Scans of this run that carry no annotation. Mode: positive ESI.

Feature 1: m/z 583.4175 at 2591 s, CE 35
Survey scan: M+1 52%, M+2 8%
mz,relative abundance
491.331,1.00
221.164,0.15
565.395,0.13
425.399,0.11
399.395,0.06
477.479,0.05
377.286,0.04
385.307,0.04
364.224,0.03
207.261,0.03
375.317,0.02
183.173,0.02
235.140,0.02
247.261,0.02
357.353,0.02
509.338,0.02

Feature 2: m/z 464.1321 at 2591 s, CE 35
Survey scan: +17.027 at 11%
mz,relative abundance
209.145,1.00
445.439,0.83
195.083,0.63
206.875,0.48
208.198,0.45
449.243,0.40
210.994,0.36
193.982,0.23
192.939,0.20
233.149,0.20
432.331,0.19
227.181,0.17
372.189,0.16
410.797,0.14
345.197,0.14
418.406,0.14
446.331,0.14
439.247,0.13

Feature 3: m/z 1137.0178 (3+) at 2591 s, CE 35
mz,relative abundance
1079.759,1.00
1444.461,0.68
1079.062,0.50
1119.571,0.42
1091.794,0.40
1461.832,0.38
1482.421,0.21
540.466,0.19
1462.734,0.17
1023.481,0.17
980.503,0.16
863.261,0.14
659.470,0.13
1118.906,0.12
575.688,0.11
1518.667,0.11
1008.499,0.10
994.457,0.09

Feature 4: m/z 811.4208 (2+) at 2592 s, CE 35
mz,relative abundance
736.595,1.00
680.129,0.49
737.489,0.21
788.119,0.21
1164.553,0.17
722.628,0.15
1165.560,0.12
666.603,0.09
681.121,0.08
1065.557,0.08
665.841,0.08
1221.586,0.07
801.676,0.06
789.003,0.05
793.342,0.05
1066.553,0.05
728.056,0.04
794.123,0.04

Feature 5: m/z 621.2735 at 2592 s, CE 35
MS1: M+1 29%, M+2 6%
mz,relative abundance
561.299,1.00
593.336,0.30
562.283,0.18
589.293,0.10
594.380,0.05
533.292,0.05
487.284,0.02
529.317,0.02

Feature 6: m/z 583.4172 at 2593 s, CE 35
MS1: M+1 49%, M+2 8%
mz,relative abundance
491.330,1.00
221.205,0.14
565.399,0.13
425.315,0.09
399.310,0.07
385.393,0.05
477.396,0.03
209.165,0.03
377.308,0.03
203.154,0.03
547.440,0.03
247.293,0.02
364.412,0.02
331.350,0.02

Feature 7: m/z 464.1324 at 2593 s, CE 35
mz,relative abundance
446.395,1.00
195.118,0.72
209.145,0.71
194.007,0.68
448.974,0.50
192.919,0.41
436.287,0.39
403.279,0.39
391.339,0.24
281.119,0.24
450.051,0.23
390.271,0.22
298.079,0.21
210.989,0.21
427.727,0.19
207.092,0.19
284.257,0.19
418.191,0.18

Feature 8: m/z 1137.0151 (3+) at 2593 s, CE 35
mz,relative abundance
1079.668,1.00
1444.477,0.86
1109.416,0.41
1119.944,0.41
963.068,0.27
1463.024,0.26
1453.906,0.22
1023.641,0.22
829.546,0.20
1041.185,0.19
1008.720,0.19
799.660,0.13
1078.750,0.13
870.595,0.13
1006.941,0.13
1091.493,0.13
1368.420,0.13
1213.508,0.13

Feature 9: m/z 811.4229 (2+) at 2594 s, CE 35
mz,relative abundance
736.619,1.00
680.092,0.52
737.501,0.21
1164.533,0.17
788.100,0.15
666.024,0.14
1165.611,0.12
722.686,0.12
681.026,0.12
793.170,0.09
1065.451,0.07
1221.597,0.06
801.733,0.05
788.971,0.05
727.697,0.04
1066.487,0.04
1222.606,0.04
994.473,0.04

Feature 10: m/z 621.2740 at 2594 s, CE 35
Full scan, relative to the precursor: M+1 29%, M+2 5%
mz,relative abundance
561.356,1.00
593.339,0.29
562.344,0.18
589.210,0.10
594.445,0.07
533.275,0.05
529.244,0.02
487.325,0.02

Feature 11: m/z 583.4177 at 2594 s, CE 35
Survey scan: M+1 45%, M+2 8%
mz,relative abundance
491.343,1.00
221.181,0.13
425.428,0.12
565.454,0.12
477.387,0.07
399.270,0.07
385.260,0.05
375.422,0.04
377.300,0.04
207.198,0.04
209.234,0.03
364.306,0.03
223.213,0.02
175.156,0.02
235.286,0.02
195.178,0.02
390.359,0.02
547.389,0.02

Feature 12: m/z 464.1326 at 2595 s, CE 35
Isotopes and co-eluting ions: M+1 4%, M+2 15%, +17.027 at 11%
mz,relative abundance
195.035,1.00
445.655,0.99
209.080,0.82
420.408,0.63
448.978,0.47
194.153,0.39
193.110,0.33
208.072,0.33
437.821,0.33
434.878,0.30
421.274,0.20
323.710,0.20
444.755,0.16
431.368,0.16
409.001,0.16
135.091,0.15
345.427,0.15
281.163,0.15

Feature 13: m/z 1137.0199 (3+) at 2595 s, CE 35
mz,relative abundance
1444.314,1.00
1079.641,0.73
1286.630,0.43
1462.813,0.33
1119.642,0.31
1006.912,0.18
964.990,0.13
881.285,0.13
1184.481,0.11
469.077,0.11
819.526,0.09
1054.189,0.09
925.636,0.09
1109.634,0.09
1445.156,0.09
1213.450,0.08
1007.520,0.08
820.546,0.08

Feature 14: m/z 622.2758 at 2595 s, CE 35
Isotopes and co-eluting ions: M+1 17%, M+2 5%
mz,relative abundance
561.331,1.00
562.297,0.48
593.325,0.25
594.368,0.14
589.225,0.10
590.265,0.05
533.334,0.05
563.280,0.03
534.312,0.03
529.250,0.02

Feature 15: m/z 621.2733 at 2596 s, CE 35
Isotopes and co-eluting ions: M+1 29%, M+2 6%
mz,relative abundance
561.296,1.00
593.335,0.27
562.267,0.18
589.315,0.09
533.322,0.05
594.316,0.05
529.191,0.02

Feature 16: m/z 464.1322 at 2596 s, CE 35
mz,relative abundance
195.050,1.00
209.124,0.80
445.440,0.74
194.221,0.64
446.200,0.64
434.425,0.34
427.436,0.32
436.261,0.29
433.162,0.23
298.101,0.22
428.090,0.20
405.704,0.19
421.347,0.19
323.247,0.19
211.074,0.18
379.028,0.15
372.098,0.14
377.765,0.14

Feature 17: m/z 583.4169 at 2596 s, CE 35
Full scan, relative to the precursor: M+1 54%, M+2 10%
mz,relative abundance
491.357,1.00
565.472,0.15
221.243,0.13
425.356,0.11
399.395,0.05
477.505,0.04
377.223,0.04
385.345,0.04
364.351,0.03
209.037,0.03
375.230,0.03
235.299,0.02
247.243,0.02
547.330,0.02

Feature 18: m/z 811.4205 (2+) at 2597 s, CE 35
mz,relative abundance
736.593,1.00
680.086,0.46
788.181,0.16
737.565,0.15
1164.524,0.14
722.631,0.12
666.047,0.11
680.997,0.10
1165.619,0.10
1065.511,0.08
1221.611,0.07
801.695,0.07
793.156,0.07
794.022,0.05
1066.483,0.04
994.515,0.04
1222.688,0.04
728.094,0.04

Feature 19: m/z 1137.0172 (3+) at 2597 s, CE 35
mz,relative abundance
1079.641,1.00
1119.663,0.33
1109.510,0.15
661.528,0.15
1093.877,0.14
1008.695,0.13
1006.406,0.13
851.620,0.13
1387.393,0.13
1010.720,0.13
1445.048,0.11
1225.661,0.11
1977.475,0.09
740.350,0.09
994.547,0.08
763.664,0.08
1092.525,0.08
1212.763,0.07

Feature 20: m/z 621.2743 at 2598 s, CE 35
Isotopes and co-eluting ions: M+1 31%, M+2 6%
mz,relative abundance
561.287,1.00
593.313,0.29
562.293,0.16
589.227,0.10
594.316,0.05
533.374,0.04
487.278,0.02

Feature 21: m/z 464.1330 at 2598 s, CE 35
mz,relative abundance
445.461,1.00
209.080,0.83
195.060,0.80
446.206,0.39
194.089,0.37
448.705,0.36
434.520,0.31
449.443,0.30
435.520,0.29
420.455,0.23
447.239,0.21
193.048,0.21
455.911,0.21
436.301,0.19
391.345,0.17
235.959,0.14
455.165,0.13
225.913,0.12

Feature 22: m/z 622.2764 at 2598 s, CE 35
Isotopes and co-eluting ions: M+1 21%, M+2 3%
mz,relative abundance
561.252,1.00
562.293,0.54
593.299,0.26
594.308,0.16
589.317,0.10
563.301,0.06
590.331,0.05
533.330,0.04
534.362,0.03
529.229,0.03
487.211,0.02

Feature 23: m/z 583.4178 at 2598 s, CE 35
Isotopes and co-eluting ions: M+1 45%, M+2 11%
mz,relative abundance
491.382,1.00
565.428,0.15
221.137,0.14
425.376,0.09
399.304,0.08
377.357,0.05
477.354,0.04
364.348,0.04
385.403,0.03
247.213,0.03
547.486,0.03
209.249,0.02
375.301,0.02
207.158,0.02

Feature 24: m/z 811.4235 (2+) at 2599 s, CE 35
mz,relative abundance
736.336,1.00
680.129,0.85
737.036,0.85
788.179,0.35
1164.534,0.30
722.645,0.21
1165.542,0.16
793.624,0.16
666.520,0.13
681.074,0.13
1065.410,0.12
665.827,0.10
1221.602,0.10
1066.492,0.09
801.929,0.09
994.550,0.08
789.067,0.07
728.174,0.06

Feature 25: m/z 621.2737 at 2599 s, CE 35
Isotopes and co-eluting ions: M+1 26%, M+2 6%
mz,relative abundance
561.287,1.00
593.318,0.29
562.308,0.19
589.260,0.10
533.306,0.06
594.266,0.05
529.227,0.02
590.328,0.02

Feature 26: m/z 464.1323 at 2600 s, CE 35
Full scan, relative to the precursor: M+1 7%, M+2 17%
mz,relative abundance
445.355,1.00
195.086,0.75
209.168,0.37
448.474,0.33
446.407,0.30
194.162,0.29
192.919,0.26
435.270,0.26
447.131,0.24
449.460,0.20
392.832,0.20
210.951,0.19
419.342,0.16
196.037,0.13
326.952,0.13
437.273,0.13
326.321,0.12
391.145,0.12

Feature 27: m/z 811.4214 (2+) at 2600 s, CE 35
mz,relative abundance
736.575,1.00
680.061,0.45
737.535,0.21
788.119,0.18
1164.568,0.17
681.024,0.13
1165.568,0.13
723.097,0.10
1221.571,0.08
666.524,0.08
793.635,0.08
1065.503,0.06
722.344,0.06
727.716,0.05
665.765,0.05
801.674,0.05
788.960,0.04
1222.614,0.04

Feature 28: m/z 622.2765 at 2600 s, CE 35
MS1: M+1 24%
mz,relative abundance
561.285,1.00
562.287,0.47
593.322,0.28
594.324,0.12
589.305,0.12
590.302,0.05
533.304,0.04
563.274,0.04
534.424,0.03
529.205,0.02

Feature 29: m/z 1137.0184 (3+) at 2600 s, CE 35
mz,relative abundance
1079.730,1.00
1119.793,0.30
1034.472,0.15
1463.473,0.13
1121.937,0.10
480.304,0.10
921.151,0.09
1551.290,0.09
1031.423,0.09
964.674,0.08
1408.064,0.08
966.655,0.07
1118.595,0.07
1087.500,0.07
763.443,0.07
1025.655,0.06
1008.530,0.06
748.227,0.06

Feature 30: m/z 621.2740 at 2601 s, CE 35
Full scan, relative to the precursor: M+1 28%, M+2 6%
mz,relative abundance
561.321,1.00
593.327,0.31
562.249,0.19
589.262,0.10
594.335,0.06
533.312,0.05
590.321,0.02
529.246,0.02

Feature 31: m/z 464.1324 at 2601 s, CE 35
mz,relative abundance
448.982,1.00
446.204,0.82
445.336,0.78
194.928,0.74
209.095,0.57
193.128,0.50
194.006,0.36
190.943,0.32
211.149,0.32
372.056,0.29
408.121,0.28
381.838,0.27
371.050,0.25
438.223,0.24
212.179,0.24
420.437,0.22
351.209,0.21
223.858,0.18

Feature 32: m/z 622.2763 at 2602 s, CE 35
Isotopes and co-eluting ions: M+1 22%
mz,relative abundance
561.339,1.00
562.304,0.54
593.337,0.27
594.336,0.15
589.253,0.10
590.256,0.06
533.344,0.05
563.284,0.04
529.268,0.02

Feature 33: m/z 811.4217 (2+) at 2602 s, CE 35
mz,relative abundance
736.611,1.00
680.103,0.45
1164.626,0.18
788.118,0.17
737.536,0.15
680.980,0.10
1165.613,0.10
665.814,0.09
722.434,0.08
723.065,0.08
1065.515,0.07
1221.604,0.07
793.607,0.07
666.524,0.06
801.753,0.05
727.721,0.04
789.018,0.04
1222.681,0.04

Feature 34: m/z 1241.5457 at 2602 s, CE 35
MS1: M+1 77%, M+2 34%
mz,relative abundance
821.409,1.00
811.244,0.30
1201.220,0.24
647.554,0.21
1192.231,0.20
822.080,0.16
1102.086,0.16
1146.025,0.14
1068.473,0.14
1167.814,0.13
962.812,0.12
739.819,0.12
794.479,0.11
878.356,0.10
1210.314,0.09
1218.875,0.08
1180.544,0.08
986.028,0.07

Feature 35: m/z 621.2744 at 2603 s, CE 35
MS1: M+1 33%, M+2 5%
mz,relative abundance
561.283,1.00
593.274,0.28
562.274,0.18
589.281,0.11
594.310,0.05
533.262,0.04
487.149,0.02

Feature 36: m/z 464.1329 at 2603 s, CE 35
mz,relative abundance
195.102,1.00
209.089,0.78
445.452,0.61
446.196,0.43
192.957,0.41
194.029,0.25
388.813,0.19
419.005,0.17
448.653,0.15
208.037,0.15
432.506,0.13
447.548,0.11
453.991,0.11
325.233,0.11
449.390,0.11
282.215,0.10
387.479,0.10
435.243,0.10

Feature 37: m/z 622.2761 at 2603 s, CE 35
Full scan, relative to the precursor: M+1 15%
mz,relative abundance
561.318,1.00
562.309,0.44
593.322,0.27
594.333,0.12
589.248,0.11
590.293,0.04
533.369,0.04
563.449,0.02
529.250,0.02
534.365,0.02

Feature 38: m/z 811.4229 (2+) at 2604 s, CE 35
mz,relative abundance
736.358,1.00
737.036,0.81
680.068,0.69
788.102,0.30
1164.546,0.25
666.085,0.19
681.018,0.15
1165.532,0.14
1065.517,0.14
722.424,0.12
793.209,0.10
1221.623,0.10
723.157,0.09
789.137,0.09
1066.482,0.07
727.763,0.07
802.044,0.07
994.397,0.06

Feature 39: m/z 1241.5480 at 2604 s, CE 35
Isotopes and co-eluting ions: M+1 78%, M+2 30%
mz,relative abundance
821.439,1.00
703.182,0.54
1218.848,0.44
822.063,0.39
1194.679,0.34
1126.539,0.33
1209.730,0.32
1143.025,0.23
929.561,0.22
1196.739,0.21
1223.941,0.20
1155.685,0.15
640.658,0.14
819.550,0.11
830.186,0.11
716.222,0.10
822.928,0.09
1041.043,0.09

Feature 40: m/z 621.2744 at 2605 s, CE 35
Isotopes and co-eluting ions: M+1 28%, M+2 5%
mz,relative abundance
561.281,1.00
593.317,0.32
562.324,0.17
589.259,0.11
594.389,0.06
533.371,0.04

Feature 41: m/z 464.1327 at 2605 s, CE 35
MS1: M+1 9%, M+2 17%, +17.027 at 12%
mz,relative abundance
445.317,1.00
446.102,0.95
209.134,0.90
195.162,0.84
192.880,0.34
194.060,0.32
213.158,0.28
211.106,0.25
400.224,0.24
372.074,0.23
226.772,0.21
428.455,0.19
208.184,0.18
420.208,0.18
441.655,0.18
440.874,0.18
431.265,0.17
192.089,0.16

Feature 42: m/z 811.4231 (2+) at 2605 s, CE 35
mz,relative abundance
736.586,1.00
680.138,0.45
737.503,0.19
1164.544,0.17
722.573,0.13
788.624,0.11
666.111,0.11
1165.510,0.10
787.866,0.10
681.138,0.08
793.149,0.07
1065.489,0.06
1221.609,0.06
801.708,0.05
1066.478,0.04
1222.694,0.04
793.994,0.04
728.608,0.04

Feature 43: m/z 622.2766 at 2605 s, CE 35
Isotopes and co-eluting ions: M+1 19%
mz,relative abundance
561.323,1.00
562.292,0.44
593.339,0.26
594.333,0.12
589.251,0.11
590.304,0.04
563.358,0.04
533.314,0.03
529.251,0.02

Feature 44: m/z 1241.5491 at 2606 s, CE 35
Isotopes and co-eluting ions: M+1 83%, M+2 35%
mz,relative abundance
821.530,1.00
1218.699,0.48
1222.739,0.29
1209.865,0.25
596.017,0.19
1182.462,0.18
1197.420,0.17
909.621,0.17
583.354,0.17
1013.401,0.16
1043.615,0.14
1121.746,0.12
893.335,0.12
437.261,0.10
813.426,0.10
650.420,0.09
470.991,0.08
680.297,0.08

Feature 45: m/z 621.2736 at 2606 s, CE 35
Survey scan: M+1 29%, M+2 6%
mz,relative abundance
561.307,1.00
593.340,0.29
562.244,0.19
589.237,0.11
533.313,0.05
594.430,0.05
487.236,0.02
529.211,0.02

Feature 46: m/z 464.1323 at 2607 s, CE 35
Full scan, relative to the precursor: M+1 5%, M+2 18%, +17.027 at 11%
mz,relative abundance
195.120,1.00
445.376,0.84
209.133,0.80
344.707,0.38
404.251,0.37
446.174,0.33
403.314,0.24
208.247,0.24
420.385,0.23
435.201,0.21
430.087,0.21
133.107,0.19
194.108,0.18
406.210,0.18
432.450,0.17
433.954,0.17
394.284,0.16
390.261,0.16

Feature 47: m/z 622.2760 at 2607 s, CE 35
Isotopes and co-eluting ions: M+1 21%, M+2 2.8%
mz,relative abundance
561.344,1.00
562.274,0.44
593.348,0.26
594.340,0.12
589.236,0.10
590.255,0.05
533.291,0.04
563.378,0.03
534.389,0.02

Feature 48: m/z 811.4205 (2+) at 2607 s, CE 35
mz,relative abundance
736.602,1.00
680.137,0.48
737.476,0.21
1164.578,0.15
722.705,0.13
666.092,0.13
788.586,0.13
787.839,0.11
1165.561,0.09
793.310,0.08
681.066,0.08
1065.517,0.08
801.613,0.06
1221.664,0.06
1066.601,0.05
1222.589,0.04
794.125,0.04
727.773,0.04

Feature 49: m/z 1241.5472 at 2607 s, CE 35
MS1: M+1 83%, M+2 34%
mz,relative abundance
1218.814,1.00
1223.529,0.95
1121.454,0.91
1160.733,0.85
1093.406,0.83
1154.795,0.83
1131.857,0.66
1208.809,0.64
1055.921,0.60
609.848,0.58
588.176,0.51
963.712,0.50
497.245,0.42
538.310,0.40
942.688,0.36
1209.722,0.34
915.379,0.29
822.444,0.28

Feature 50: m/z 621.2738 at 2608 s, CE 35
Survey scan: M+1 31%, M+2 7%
mz,relative abundance
561.296,1.00
593.325,0.25
562.269,0.19
589.240,0.10
594.411,0.05
533.302,0.05

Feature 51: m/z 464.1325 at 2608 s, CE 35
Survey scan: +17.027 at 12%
mz,relative abundance
446.037,1.00
195.060,0.88
209.138,0.78
445.268,0.54
208.170,0.38
447.996,0.24
448.974,0.24
207.181,0.24
193.065,0.22
301.327,0.20
435.068,0.19
210.155,0.17
211.038,0.17
226.846,0.17
447.144,0.16
282.242,0.14
194.020,0.13
434.053,0.13

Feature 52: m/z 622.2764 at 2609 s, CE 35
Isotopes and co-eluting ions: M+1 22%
mz,relative abundance
561.301,1.00
562.267,0.43
593.297,0.27
594.305,0.14
589.274,0.09
533.318,0.05
590.323,0.05
563.237,0.03
534.326,0.02
529.255,0.02

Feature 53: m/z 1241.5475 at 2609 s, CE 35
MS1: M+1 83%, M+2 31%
mz,relative abundance
583.367,1.00
821.312,0.98
1208.326,0.91
1221.469,0.53
692.993,0.48
962.825,0.47
701.842,0.38
1041.652,0.37
1204.724,0.31
648.471,0.24
1213.781,0.21
1068.956,0.16
1032.572,0.14
1177.222,0.14
587.201,0.12
389.828,0.12
1083.477,0.12
1134.595,0.09

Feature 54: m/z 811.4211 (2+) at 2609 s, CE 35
mz,relative abundance
736.617,1.00
680.146,0.55
737.562,0.19
1164.543,0.18
722.705,0.15
666.110,0.14
787.930,0.12
788.623,0.10
1165.532,0.09
793.650,0.09
1065.461,0.08
681.050,0.07
1221.652,0.07
801.697,0.07
727.784,0.05
1222.662,0.05
994.513,0.05
1166.543,0.03

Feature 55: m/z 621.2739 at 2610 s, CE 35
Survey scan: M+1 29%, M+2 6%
mz,relative abundance
561.286,1.00
593.308,0.26
562.280,0.17
589.224,0.09
594.369,0.06
533.322,0.05
590.321,0.02

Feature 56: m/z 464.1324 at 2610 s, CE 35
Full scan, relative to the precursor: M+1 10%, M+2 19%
mz,relative abundance
209.106,1.00
195.219,0.81
445.388,0.60
339.043,0.31
431.416,0.30
450.470,0.29
446.144,0.24
194.045,0.24
192.894,0.23
433.321,0.21
461.190,0.19
177.071,0.18
357.943,0.17
408.092,0.16
393.357,0.15
372.066,0.14
448.959,0.12
385.179,0.11

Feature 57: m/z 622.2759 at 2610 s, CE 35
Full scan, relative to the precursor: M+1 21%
mz,relative abundance
561.281,1.00
562.268,0.48
593.288,0.27
594.293,0.15
589.281,0.10
590.376,0.06
533.352,0.04
563.330,0.04
534.415,0.03

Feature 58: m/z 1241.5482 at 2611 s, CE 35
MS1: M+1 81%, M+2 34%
mz,relative abundance
821.618,1.00
834.652,0.60
583.348,0.49
1218.794,0.49
1187.055,0.38
1180.943,0.25
1184.148,0.23
1222.458,0.18
620.204,0.15
1095.742,0.14
881.465,0.14
1121.620,0.13
1181.765,0.12
643.365,0.10
1197.734,0.10
1042.423,0.08
398.458,0.08
623.467,0.07

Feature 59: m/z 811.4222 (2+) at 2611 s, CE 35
mz,relative abundance
736.598,1.00
680.510,0.27
679.806,0.25
1164.565,0.16
788.104,0.16
666.116,0.13
737.537,0.13
722.687,0.12
1165.562,0.10
793.593,0.08
1065.494,0.07
801.738,0.06
1221.646,0.06
1222.622,0.04
789.069,0.04
994.489,0.03
727.823,0.03
728.633,0.03

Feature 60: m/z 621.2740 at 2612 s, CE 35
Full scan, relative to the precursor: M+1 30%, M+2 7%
mz,relative abundance
561.295,1.00
593.319,0.27
562.275,0.18
589.310,0.10
594.289,0.06
533.300,0.04
529.276,0.03

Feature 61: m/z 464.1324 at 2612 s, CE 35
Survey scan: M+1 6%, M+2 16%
mz,relative abundance
445.446,1.00
209.038,0.95
195.093,0.82
446.139,0.37
422.481,0.34
452.351,0.31
208.079,0.25
449.196,0.24
207.064,0.22
450.139,0.20
420.328,0.20
424.953,0.19
267.061,0.16
193.154,0.16
432.122,0.16
372.026,0.16
448.073,0.16
148.948,0.15

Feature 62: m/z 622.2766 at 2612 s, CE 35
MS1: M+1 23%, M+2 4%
mz,relative abundance
561.281,1.00
562.272,0.43
593.305,0.29
594.345,0.13
589.277,0.11
590.244,0.05
563.395,0.04
533.321,0.04
534.359,0.02
529.219,0.02

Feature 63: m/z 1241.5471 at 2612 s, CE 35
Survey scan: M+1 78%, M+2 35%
mz,relative abundance
691.483,1.00
821.688,0.99
1204.311,0.61
1121.620,0.50
563.599,0.43
1181.324,0.40
1180.651,0.36
961.979,0.32
801.408,0.31
1057.803,0.30
1208.539,0.23
954.651,0.22
615.349,0.21
1179.521,0.21
509.162,0.20
1220.793,0.20
1176.430,0.20
1128.370,0.12

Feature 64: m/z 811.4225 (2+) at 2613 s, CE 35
mz,relative abundance
736.570,1.00
680.105,0.46
788.168,0.18
737.576,0.16
1164.561,0.14
722.695,0.10
793.599,0.09
1165.584,0.09
681.068,0.07
1065.444,0.07
665.853,0.07
1221.527,0.06
666.552,0.06
801.782,0.06
789.182,0.05
1066.416,0.05
727.547,0.04
1222.523,0.04

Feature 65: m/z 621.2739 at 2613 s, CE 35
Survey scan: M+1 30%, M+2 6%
mz,relative abundance
561.304,1.00
593.332,0.29
562.298,0.16
589.179,0.09
533.342,0.05
594.335,0.05

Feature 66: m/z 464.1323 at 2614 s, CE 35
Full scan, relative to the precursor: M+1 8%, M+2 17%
mz,relative abundance
195.142,1.00
445.386,0.76
209.019,0.60
446.276,0.54
448.997,0.31
407.331,0.26
298.087,0.25
227.214,0.24
211.032,0.21
194.245,0.18
404.231,0.16
207.859,0.16
427.113,0.15
193.066,0.15
389.223,0.14
456.389,0.13
436.753,0.12
210.184,0.11

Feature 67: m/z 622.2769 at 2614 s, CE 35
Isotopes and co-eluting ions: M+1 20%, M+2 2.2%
mz,relative abundance
561.316,1.00
562.286,0.44
593.297,0.24
594.328,0.12
589.292,0.10
533.326,0.04
590.295,0.04
563.301,0.03
534.315,0.02
529.233,0.02

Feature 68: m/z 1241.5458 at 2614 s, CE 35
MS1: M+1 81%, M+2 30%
mz,relative abundance
682.470,1.00
821.787,0.81
1060.799,0.72
583.327,0.47
1208.343,0.42
1042.178,0.37
1180.864,0.32
1224.891,0.32
1043.152,0.32
1122.122,0.31
962.266,0.30
995.482,0.29
701.305,0.29
1150.240,0.27
1169.275,0.26
957.373,0.23
1218.872,0.22
1107.454,0.21

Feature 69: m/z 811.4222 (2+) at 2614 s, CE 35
mz,relative abundance
736.581,1.00
680.129,0.52
788.071,0.19
737.504,0.19
1164.596,0.16
666.032,0.13
722.670,0.13
1165.616,0.11
1065.458,0.09
681.034,0.08
793.239,0.08
801.677,0.07
1221.550,0.06
794.081,0.06
994.453,0.05
788.944,0.05
1066.518,0.05
1222.546,0.04

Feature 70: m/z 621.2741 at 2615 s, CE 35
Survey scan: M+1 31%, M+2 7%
mz,relative abundance
561.321,1.00
593.353,0.28
562.292,0.18
589.267,0.09
594.308,0.05
533.263,0.04
529.319,0.03

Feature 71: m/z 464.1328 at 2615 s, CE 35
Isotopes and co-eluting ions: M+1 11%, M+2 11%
mz,relative abundance
195.055,1.00
446.502,0.65
209.104,0.57
193.168,0.41
445.503,0.41
449.089,0.29
455.054,0.22
335.289,0.21
436.193,0.20
371.916,0.20
448.018,0.16
267.883,0.15
298.108,0.15
215.189,0.14
347.264,0.13
211.084,0.13
442.905,0.13
228.036,0.13

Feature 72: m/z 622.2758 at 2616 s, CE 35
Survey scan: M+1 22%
mz,relative abundance
561.298,1.00
562.279,0.46
593.273,0.28
594.333,0.13
589.242,0.10
590.258,0.05
533.337,0.05
563.387,0.04
529.239,0.03
487.236,0.02

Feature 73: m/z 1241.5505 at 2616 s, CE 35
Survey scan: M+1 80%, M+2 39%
mz,relative abundance
1181.517,1.00
750.226,0.95
1214.065,0.88
1218.996,0.75
1041.695,0.63
1213.151,0.45
583.494,0.44
1093.400,0.41
821.958,0.41
962.687,0.40
1069.658,0.34
983.727,0.32
584.111,0.29
680.172,0.28
1208.121,0.28
1177.343,0.24
1222.600,0.19
877.444,0.18

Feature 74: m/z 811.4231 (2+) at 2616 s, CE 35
mz,relative abundance
736.572,1.00
679.851,0.35
680.602,0.31
737.410,0.25
1164.611,0.20
722.573,0.14
666.051,0.13
788.587,0.12
787.863,0.10
1165.615,0.10
793.148,0.09
1221.710,0.08
801.719,0.06
1065.563,0.06
794.058,0.06
994.427,0.04
727.710,0.04
1222.599,0.04

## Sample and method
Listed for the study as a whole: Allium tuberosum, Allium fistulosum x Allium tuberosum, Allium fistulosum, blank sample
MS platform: LTQ-FT (Thermo Fisher Scientific)
Sample: cultivar: Kinumidori; tissue: leaf; organism: Allium tuberosum
Project: Comaparaive metabolite analysis of three Allium species
Repository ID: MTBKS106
